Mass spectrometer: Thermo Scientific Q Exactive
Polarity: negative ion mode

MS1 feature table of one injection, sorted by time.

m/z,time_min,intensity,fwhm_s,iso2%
213.113,8.74,1.5e4,11,-
184.968,8.75,1.7e4,36,-
88.998,8.75,1.6e4,75,-
244.906,8.75,1.4e4,26,-
156.944,8.76,2.7e4,10,-
157.872,8.76,2.0e4,5,-
123.035,8.77,2.6e4,4,-
216.901,8.78,2.4e4,51,-
299.006,8.79,9.2e4,48,-
159.894,8.79,1.8e4,23,-
108.022,8.79,1.6e4,7,-
229.144,8.79,1.6e4,109,-
112.015,8.80,1.5e4,15,-
119.077,8.83,5.1e4,9,-
156.998,8.83,3.7e4,9,-
160.938,8.83,2.5e4,14,-
120.989,8.83,2.0e4,9,-
204.942,8.83,1.9e4,13,-
202.026,8.84,6.5e4,49,-
256.996,8.84,6.0e4,50,-
123.035,8.84,2.3e4,10,-
215.056,8.84,1.6e4,17,-
156.944,8.85,3.8e4,4,-
118.927,8.85,3.2e4,9,-
338.999,8.85,2.5e4,55,-
328.879,8.85,1.4e4,7,-
101.924,8.86,2.2e4,22,-
398.982,8.86,1.9e4,56,-
156.895,8.86,1.5e4,16,-
161.936,8.87,7.3e4,14,-
90.971,8.87,4.1e4,43,-
162.934,8.87,2.1e4,11,-
150.921,8.87,1.9e4,29,-
112.947,8.87,1.5e4,166,-
140.964,8.88,1.3e5,6,-
187.905,8.88,8.4e4,23,-
203.023,8.88,6.5e4,56,-
235.979,8.88,5.5e4,55,-
220.996,8.88,5.3e4,50,-
121.039,8.88,4.9e4,10,-
142.925,8.88,3.4e4,17,-
157.872,8.88,1.7e4,7,-
160.939,8.89,1.9e4,9,-
127.051,8.89,1.7e4,14,-
116.888,8.89,1.6e4,23,-
463.012,8.89,1.6e4,13,-
144.916,8.90,8.0e4,29,-
222.915,8.90,1.8e4,36,-
145.914,8.90,1.7e4,34,-
116.969,8.90,1.5e4,30,-
262.907,8.90,1.5e4,38,-
97.931,8.91,4.0e4,26,-
107.994,8.91,1.8e4,46,-
154.051,8.91,1.8e4,83,-
162.931,8.91,1.8e4,12,-
98.949,8.91,1.4e4,12,-
100.926,8.92,8.7e4,24,-
159.942,8.92,2.0e4,13,-
315.182,8.92,1.6e4,6,-
334.922,8.92,1.5e4,6,-
203.056,8.93,4.8e4,79,-
181.014,8.93,2.7e4,32,-
131.916,8.93,2.0e4,17,-
238.913,8.93,1.8e4,15,-
362.960,8.93,1.7e4,59,-
132.982,8.94,7.5e4,54,-
118.993,8.94,5.7e4,5,-
118.927,8.94,3.2e4,7,-
141.921,8.94,3.1e4,26,-
146.046,8.94,3.0e4,64,-
172.106,8.94,1.6e4,57,-
144.067,8.96,1.4e5,2,-
130.051,8.96,1.0e5,2,-
172.098,8.96,9.9e4,3,-
271.228,8.96,9.6e4,2,-
116.035,8.96,8.6e4,7,-
269.212,8.96,8.6e4,2,-
119.076,8.96,6.2e4,21,-
299.259,8.96,6.1e4,4,-
186.113,8.96,5.5e4,2,-
122.025,8.96,5.4e4,94,-
92.011,8.96,5.1e4,2,-
162.020,8.96,4.0e4,7,-
92.034,8.96,3.4e4,38,-
239.129,8.96,2.3e4,42,-
154.087,8.96,2.1e4,13,-
116.072,8.96,2.1e4,86,-
227.129,8.96,2.0e4,13,-
135.030,8.96,2.0e4,5,-
187.134,8.96,2.0e4,12,-
140.072,8.96,2.0e4,35,-
88.040,8.96,1.9e4,4,-
213.113,8.96,1.9e4,14,-
229.144,8.96,1.8e4,6,-
255.197,8.96,1.8e4,18,-
225.113,8.96,1.7e4,6,-
156.067,8.96,1.6e4,79,-
112.015,8.96,1.5e4,13,-
118.994,8.97,5.1e4,3,-
123.036,8.97,2.4e4,7,-
307.140,8.97,1.8e4,127,-
140.036,8.97,1.5e4,24,-
83.001,8.98,4.3e4,3,-
319.140,8.99,1.4e4,5,-
105.019,9.00,2.5e4,41,-
129.031,9.01,1.9e4,203,-
149.046,9.02,1.9e4,80,-
287.150,9.03,1.4e4,4,-
135.030,9.03,1.4e4,6,-
139.051,9.03,1.4e4,9,-
205.072,9.04,1.1e5,9,-
217.072,9.04,2.8e4,58,-
135.895,9.04,1.7e4,23,-
247.082,9.04,1.5e4,17,-
175.061,9.05,1.1e5,59,-
158.009,9.05,1.6e4,4,-
145.014,9.06,2.2e4,24,-
132.038,9.07,1.5e4,7,-
271.119,9.07,1.4e4,31,-
215.056,9.08,2.1e4,17,-
191.056,9.09,7.0e4,20,-
189.040,9.09,5.9e4,16,-
123.036,9.09,2.6e4,23,-
159.030,9.09,2.2e4,50,-
96.976,9.10,1.1e5,65,-
122.031,9.10,4.8e4,78,-
158.993,9.10,3.1e4,9,-
107.013,9.10,1.9e4,37,-
219.051,9.10,1.5e4,34,-
209.009,9.10,1.4e4,9,-
83.012,9.11,2.5e4,31,-
109.009,9.11,2.2e4,7,-
157.014,9.11,1.4e4,11,-
166.980,9.12,1.4e4,4,-
119.077,9.13,4.4e4,3,-
83.001,9.13,3.6e4,7,-
105.955,9.13,3.5e4,5,-
125.023,9.13,1.4e4,34,-
152.019,9.14,1.4e4,5,-
178.963,9.15,1.6e4,48,-
155.063,9.17,1.8e4,165,-
177.040,9.18,5.2e4,26,-
175.025,9.19,6.9e4,16,-
121.039,9.21,4.0e4,6,-
149.046,9.27,1.5e4,16,-
121.039,9.29,3.6e4,7,-
104.007,9.29,1.9e4,26,-
121.074,9.33,4.6e4,12,-
119.077,9.33,4.6e4,9,-
105.955,9.33,3.8e4,7,-
153.017,9.33,2.1e4,24,-
118.994,9.35,5.0e4,14,-
162.893,9.35,4.7e4,20,-
158.893,9.35,1.9e4,21,-
160.893,9.36,3.6e4,17,-
136.863,9.36,1.7e4,17,-
224.803,9.36,1.6e4,27,-
180.067,9.36,1.6e4,22,-
164.895,9.37,2.4e4,22,-
161.894,9.37,2.3e4,21,-
159.894,9.38,3.6e4,16,-
156.895,9.38,3.4e4,18,-
204.904,9.38,2.0e4,17,-
120.988,9.41,4.9e4,4,-
105.955,9.41,3.6e4,6,-
136.863,9.41,2.1e4,10,-
220.991,9.41,2.1e4,85,-
225.004,9.41,1.5e4,27,-
362.960,9.43,1.5e4,15,-
109.030,9.44,1.6e4,153,-
217.108,9.46,2.1e4,6,-
155.063,9.46,2.0e4,119,-
163.024,9.50,2.3e4,127,-
83.001,9.51,4.1e4,6,-
159.942,9.52,2.7e4,15,-
136.892,9.53,9.1e4,16,-
171.911,9.53,4.3e4,42,-
93.009,9.53,1.5e4,69,-
156.945,9.54,6.0e4,14,-
316.890,9.54,1.5e4,12,-
114.949,9.54,1.5e4,17,-
118.924,9.55,3.1e4,15,-
132.924,9.55,2.2e4,15,-
124.052,9.55,1.8e4,118,-
142.944,9.55,1.7e4,11,-
262.955,9.55,1.4e4,45,-
194.906,9.56,7.7e4,14,-
119.077,9.56,3.3e4,6,-
97.931,9.56,3.1e4,16,-
83.050,9.56,3.1e4,7,-
123.036,9.56,2.8e4,11,-
153.017,9.56,2.0e4,8,-
141.928,9.56,1.6e4,12,-
127.051,9.56,1.5e4,83,-
114.934,9.57,1.1e5,14,-
161.914,9.57,6.5e4,13,-
142.925,9.57,6.0e4,15,-
118.993,9.57,5.1e4,11,-
135.895,9.57,3.0e4,15,-
204.942,9.57,2.6e4,14,-
162.934,9.57,2.3e4,16,-
132.900,9.57,1.8e4,14,-
199.061,9.57,1.5e4,90,-
100.926,9.58,6.8e4,17,-
174.934,9.58,5.2e4,14,-
162.931,9.58,4.4e4,12,-
238.913,9.58,2.2e4,14,-
236.953,9.58,1.9e4,16,-
115.921,9.59,7.5e4,16,-
118.927,9.60,5.5e4,16,-
116.969,9.60,2.7e4,16,-
101.924,9.60,1.7e4,14,-
131.916,9.60,1.5e4,11,-
103.025,9.61,1.9e4,105,-
162.940,9.61,1.6e4,12,-
139.051,9.63,1.6e4,19,-
153.017,9.63,1.5e4,6,-
83.049,9.64,4.6e4,70,-
105.955,9.64,3.8e4,4,-
361.187,9.66,1.5e4,16,-
140.036,9.66,1.4e4,22,-
199.009,9.66,1.4e4,49,-
123.036,9.67,2.8e4,11,-
140.999,9.70,2.2e4,32,-
121.014,9.70,1.7e4,20,-
115.015,9.72,1.5e4,11,-
120.988,9.75,5.4e4,29,-
136.863,9.75,1.5e4,11,-
83.050,9.77,1.8e4,31,-
243.899,9.78,9.4e4,114,-
362.960,9.78,1.7e4,191,-
121.039,9.79,3.6e4,18,-
123.036,9.80,3.1e4,80,-
299.150,9.81,1.4e4,107,-
182.922,9.82,1.5e4,9,-
98.949,9.87,1.6e4,196,-
105.955,9.91,3.6e4,6,-
154.941,9.91,1.6e4,6,-
280.957,9.94,2.9e4,403,-
136.863,9.94,2.7e4,5,-
182.921,9.94,1.6e4,8,-
105.955,9.98,3.7e4,4,-
118.994,9.99,5.3e4,6,-
121.039,10.01,3.8e4,7,-
105.955,10.02,4.1e4,4,-
182.922,10.03,1.5e4,4,-
156.999,10.04,5.8e4,95,-
95.976,10.04,1.4e4,10,-
121.014,10.05,2.0e4,33,-
121.039,10.06,3.4e4,6,-
245.895,10.07,4.1e4,89,-
156.895,10.07,1.4e4,18,-
91.030,10.09,1.8e4,59,-
194.989,10.11,1.5e4,100,-
139.051,10.11,1.5e4,43,-
182.922,10.14,1.8e4,11,-
200.101,10.14,1.5e4,12,-
120.988,10.15,5.3e4,20,-
121.039,10.17,4.3e4,4,-
141.036,10.17,1.7e4,8,-
126.936,10.19,1.4e4,7,-
119.077,10.20,4.6e4,24,-
136.863,10.20,3.3e4,16,-
137.072,10.20,1.5e4,95,-
154.947,10.25,1.4e4,98,-
106.025,10.26,1.5e4,8,-
253.145,10.27,1.5e4,10,-
125.024,10.27,1.4e4,21,-
108.022,10.27,1.4e4,187,-
136.863,10.29,2.2e4,4,-
352.946,10.29,2.1e4,229,-
182.922,10.29,1.8e4,7,-
115.007,10.30,2.0e4,280,-
339.200,10.30,1.6e4,203,-
271.119,10.30,1.5e4,24,-
141.000,10.33,1.7e4,4,-
105.955,10.34,4.2e4,18,-
83.001,10.34,3.7e4,8,-
154.941,10.34,1.5e4,9,-
121.073,10.35,5.2e4,31,-
119.077,10.36,4.5e4,10,-
121.074,10.36,4.2e4,7,-
83.049,10.36,4.1e4,22,-
106.025,10.36,1.5e4,8,-
155.108,10.36,1.5e4,155,-
136.863,10.39,2.6e4,8,-
182.921,10.40,1.5e4,8,-
186.085,10.44,1.6e4,22,-
118.993,10.45,4.7e4,14,-
83.001,10.45,4.5e4,16,-
136.863,10.50,2.7e4,7,-
141.036,10.50,1.7e4,21,-
239.129,10.50,1.7e4,222,-
118.927,10.50,1.5e4,34,-
334.896,10.51,1.8e4,214,-
315.145,10.51,1.8e4,133,-
356.904,10.51,1.4e4,32,-
156.945,10.52,1.4e4,21,-
121.039,10.53,3.6e4,2,-
97.931,10.53,1.5e4,32,-
244.906,10.53,1.4e4,61,-
182.922,10.53,1.4e4,7,-
381.009,10.54,1.7e4,22,-
140.072,10.55,1.4e4,56,-
105.955,10.56,3.7e4,5,-
119.077,10.61,4.7e4,14,-
105.955,10.61,4.2e4,4,-
136.863,10.61,2.9e4,6,-
229.144,10.61,1.4e4,151,-
182.922,10.62,1.6e4,7,-
217.108,10.68,3.1e4,123,-
157.872,10.69,1.5e4,11,-
182.921,10.73,1.9e4,13,-
136.863,10.74,2.5e4,12,-
223.028,10.80,1.5e4,232,-
222.915,10.80,1.4e4,6,-
154.940,10.81,2.0e4,141,-
286.916,10.81,1.5e4,64,-
105.955,10.84,4.3e4,13,-
225.062,10.84,1.6e4,239,-
227.129,10.84,1.5e4,146,-
136.863,10.86,2.6e4,11,-
155.064,10.88,1.8e4,21,-
106.025,10.88,1.6e4,19,-
154.941,10.90,1.6e4,20,-
139.015,10.90,1.5e4,41,-
182.921,10.91,1.7e4,21,-
140.993,10.92,1.5e4,21,-
156.067,10.92,1.4e4,29,-
141.036,10.93,1.8e4,18,-
105.955,10.95,3.6e4,7,-
154.087,10.95,1.4e4,14,-
118.994,10.96,5.1e4,18,-
83.001,10.96,4.5e4,18,-
346.260,10.96,1.7e4,217,-
121.039,10.98,3.7e4,8,-
136.863,10.99,2.7e4,3,-
136.863,11.03,2.6e4,4,-
157.872,11.04,1.7e4,11,-
152.043,11.05,1.4e4,78,-
156.999,11.06,5.8e4,46,-
299.150,11.06,1.5e4,21,-
294.179,11.06,1.4e4,5,-
121.039,11.07,3.5e4,4,-
381.009,11.10,1.4e4,49,-
338.999,11.10,1.4e4,14,-
141.035,11.11,1.7e4,11,-
91.030,11.12,1.8e4,39,-
105.955,11.13,4.2e4,14,-
119.077,11.14,4.8e4,18,-
121.039,11.14,4.1e4,3,-
154.941,11.14,1.5e4,6,-
187.107,11.15,1.7e4,104,-
182.922,11.15,1.7e4,18,-
106.025,11.17,1.6e4,16,-
185.045,11.21,1.7e4,364,-
136.863,11.22,2.9e4,10,-
204.913,11.22,1.8e4,108,-
121.039,11.23,4.0e4,4,-
154.051,11.23,1.5e4,21,-
182.922,11.25,1.9e4,6,-
105.955,11.27,3.7e4,6,-
93.009,11.27,1.6e4,115,-
157.872,11.29,1.6e4,4,-
182.922,11.29,1.4e4,4,-
140.072,11.30,1.5e4,113,-
247.938,11.33,1.4e4,9,-
156.998,11.35,5.3e4,4,-
136.863,11.35,2.6e4,7,-
363.203,11.38,1.7e4,148,-
220.936,11.38,1.7e4,210,-
182.922,11.40,2.1e4,4,-
257.103,11.40,1.5e4,173,-
140.964,11.41,7.7e4,4,-
262.955,11.42,1.6e4,150,-
153.092,11.42,1.4e4,79,-
326.188,11.43,1.9e4,229,-
222.915,11.45,1.7e4,21,-
156.998,11.48,6.3e4,8,-
182.922,11.49,2.0e4,5,-
137.072,11.49,1.6e4,132,-
347.171,11.50,1.6e4,174,-
157.872,11.51,1.7e4,12,-
121.039,11.52,4.1e4,3,-
83.050,11.52,3.2e4,3,-
118.993,11.53,5.2e4,4,-
83.001,11.53,4.6e4,31,-
271.119,11.53,1.4e4,94,-
276.932,11.53,1.4e4,67,-
156.998,11.55,5.4e4,3,-
121.073,11.55,4.8e4,18,-
105.955,11.55,4.3e4,17,-
119.076,11.56,5.1e4,16,-
83.049,11.56,4.4e4,18,-
121.039,11.58,3.5e4,3,-
182.922,11.59,1.7e4,7,-
141.035,11.60,1.7e4,12,-
91.030,11.61,1.9e4,70,-
157.872,11.61,1.8e4,5,-
105.955,11.62,4.2e4,14,-
